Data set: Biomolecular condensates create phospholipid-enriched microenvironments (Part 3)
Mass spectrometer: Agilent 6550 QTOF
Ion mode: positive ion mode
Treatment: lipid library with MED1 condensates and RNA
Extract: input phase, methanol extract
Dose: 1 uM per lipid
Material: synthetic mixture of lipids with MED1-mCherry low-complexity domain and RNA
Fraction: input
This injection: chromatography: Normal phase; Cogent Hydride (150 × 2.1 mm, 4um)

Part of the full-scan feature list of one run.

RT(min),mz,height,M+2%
11.26,60.044,1.5e4,-
11.31,384.216,1.8e4,-
11.39,191.103,3.9e4,-
11.41,592.373,3.7e4,-
11.51,158.154,3.8e4,-
11.61,614.386,3.4e4,-
11.62,208.046,1.5e4,-
11.74,215.150,3.0e4,-
11.77,448.140,2.2e4,-
11.85,636.399,3.3e4,-
11.87,278.193,2.2e4,-
11.94,279.206,1.8e4,-
12.00,658.914,1.7e4,-
12.04,353.156,8.8e3,-
12.04,367.222,8.3e3,-
12.05,367.094,3.3e4,-
12.05,658.413,2.9e4,-
12.05,60.062,8.5e3,-
12.07,247.140,1.0e4,-
12.08,102.055,3.1e4,-
12.08,131.081,2.7e4,-
12.08,412.281,2.3e4,-
12.08,461.359,1.5e4,-
12.10,247.167,2.1e4,-
12.10,159.076,1.9e4,-
12.10,343.111,1.8e4,-
12.10,379.183,1.4e4,-
12.12,283.202,3.4e4,-
12.13,367.172,7.8e3,-
12.15,241.216,9.0e3,-
12.17,186.088,2.5e4,-
12.18,143.081,2.2e4,-
12.22,183.149,1.2e4,-
12.23,282.229,1.2e4,-
12.25,680.426,2.4e4,-
12.33,915.227,9.6e3,-
12.40,336.236,1.2e4,-
12.41,213.159,1.4e4,-
12.45,702.439,1.7e4,-
12.45,241.216,9.4e3,-
12.51,249.221,8.8e3,-
12.53,185.140,1.3e4,-
12.60,371.253,1.7e4,-
12.65,353.235,1.4e4,-
12.65,724.452,1.2e4,-
12.65,291.266,1.2e4,-
12.75,922.010,1.0e4,-
12.80,157.108,1.8e4,-
12.85,746.465,8.4e3,-
12.86,269.139,1.0e4,-
12.86,901.237,9.5e3,-
12.99,209.153,1.0e4,-
13.09,252.240,1.2e4,-
13.13,420.332,1.1e4,-
13.19,209.190,1.1e4,-
13.21,269.138,1.1e4,-
13.28,199.107,1.4e4,-
13.31,203.105,2.4e4,-
13.47,269.139,1.1e4,-
13.49,259.178,1.7e4,-
13.61,209.153,1.2e4,-
13.66,257.164,1.2e4,-
13.67,263.236,1.3e4,-
13.74,138.091,1.3e4,-
13.79,371.075,3.4e4,-
13.80,190.091,1.3e4,-
13.94,236.096,1.3e4,-
14.00,398.074,2.3e4,-
14.05,449.147,3.2e4,-
14.05,241.216,8.6e3,-
14.09,449.276,1.9e4,-
14.09,435.293,1.2e4,-
14.10,425.276,1.2e4,-
14.12,98.071,1.1e4,-
14.14,42.032,3.9e4,-
14.14,58.064,2.4e4,-
14.14,366.258,1.2e4,-
14.14,494.335,9.3e3,-
14.14,267.122,7.6e3,-
14.17,83.059,1.5e4,-
14.17,555.318,1.4e4,-
14.17,463.291,9.1e3,-
14.17,277.251,8.6e3,-
14.19,453.303,2.4e4,-
14.19,481.302,1.6e4,-
14.23,279.160,1.7e4,-
14.25,317.056,8.7e3,-
14.27,209.190,1.3e4,-
14.27,922.010,1.1e4,-
14.30,233.114,1.0e4,-
14.37,235.170,1.7e4,-
14.37,263.235,1.4e4,-
14.42,252.240,1.3e4,-
14.62,161.096,1.5e4,-
14.73,129.066,1.8e4,-
14.75,147.113,2.3e4,-
15.10,323.135,3.1e4,-
15.11,261.108,2.4e4,-
15.28,279.160,1.6e4,-
15.29,235.169,1.8e4,-
15.51,279.160,1.7e4,-
15.79,131.081,3.3e4,-
15.84,306.130,3.0e4,-
15.86,119.082,3.2e4,-
16.05,209.117,3.8e4,-
16.22,120.102,2.1e4,-
16.62,629.153,3.4e4,-
16.67,327.209,1.1e4,-
16.67,943.225,7.1e3,-
16.72,352.155,1.2e4,-
16.77,241.216,6.4e3,-
16.82,177.088,8.4e3,-
16.85,407.073,1.0e4,-
16.85,267.158,7.3e3,-
16.86,652.137,7.1e3,-
16.88,328.112,1.7e4,-
16.91,185.164,1.2e4,-
16.91,227.159,6.3e3,-
17.00,173.091,8.5e3,-
17.03,651.135,2.4e4,-
17.03,345.117,1.5e4,-
17.03,399.250,9.8e3,-
17.05,379.182,1.1e4,-
17.05,427.282,8.5e3,-
17.05,299.227,5.5e3,-
17.06,371.253,2.0e4,-
17.08,368.255,3.5e4,-
17.08,673.116,2.1e4,-
17.10,269.247,6.4e3,-
17.10,341.275,4.6e3,-
17.11,313.273,4.1e3,-
17.13,412.281,1.2e4,-
17.13,283.263,4.8e3,-
17.13,395.255,4.6e3,-
17.13,643.346,3.3e3,-
17.15,60.044,5.2e3,-
17.15,340.215,3.7e3,-
17.16,119.085,9.0e3,-
17.16,313.142,3.2e3,-
17.16,965.207,2.8e3,-
17.18,227.162,5.5e3,-
17.18,371.318,4.0e3,-
17.18,289.247,3.4e3,-
17.18,194.118,3.4e3,-
17.20,309.041,8.9e3,-
17.20,263.162,3.2e3,-
17.20,327.290,3.1e3,-
17.20,129.102,3.0e3,-
17.20,399.319,2.9e3,-
17.21,279.203,1.3e4,-
17.21,473.265,8.3e3,-
17.21,269.174,5.6e3,-
17.21,339.226,4.1e3,-
17.21,285.241,4.1e3,-
17.21,331.042,3.1e3,-
17.21,331.222,2.7e3,-
17.23,131.082,4.5e3,-
17.23,257.075,2.8e3,-
17.23,385.132,2.8e3,-
17.23,357.309,2.5e3,-
17.23,267.231,2.1e3,-
17.23,323.147,2.1e3,-
17.25,368.096,6.6e3,-
17.25,665.150,5.3e3,-
17.25,355.291,4.4e3,-
17.25,308.279,2.9e3,-
17.25,153.090,2.9e3,-
17.25,428.284,2.4e3,-
17.25,243.167,2.2e3,-
17.25,340.082,2.2e3,-
17.26,660.082,4.0e3,-
17.26,313.984,3.1e3,-
17.26,349.306,2.8e3,-
17.26,210.193,2.3e3,-
17.26,314.271,2.1e3,-
17.26,377.213,1.9e3,-
17.28,287.231,3.5e3,-
17.28,415.244,2.6e3,-
17.28,365.252,2.2e3,-
17.28,270.143,1.7e3,-
17.28,211.169,1.7e3,-
17.30,341.241,3.0e3,-
17.30,462.362,2.6e3,-
17.30,327.079,2.5e3,-
17.30,233.190,2.5e3,-
17.31,682.064,5.5e3,-
17.31,376.211,4.7e3,-
17.31,355.295,4.2e3,-
17.31,102.055,4.1e3,-
17.31,247.226,3.9e3,-
17.31,195.137,3.1e3,-
17.31,259.204,3.0e3,-
17.31,204.119,2.9e3,-
17.31,201.087,1.9e3,-
17.33,335.181,8.9e3,-
17.33,359.184,4.6e3,-
17.33,299.256,4.1e3,-
17.33,638.100,2.8e3,-
17.33,278.263,2.3e3,-
17.33,300.223,2.2e3,-
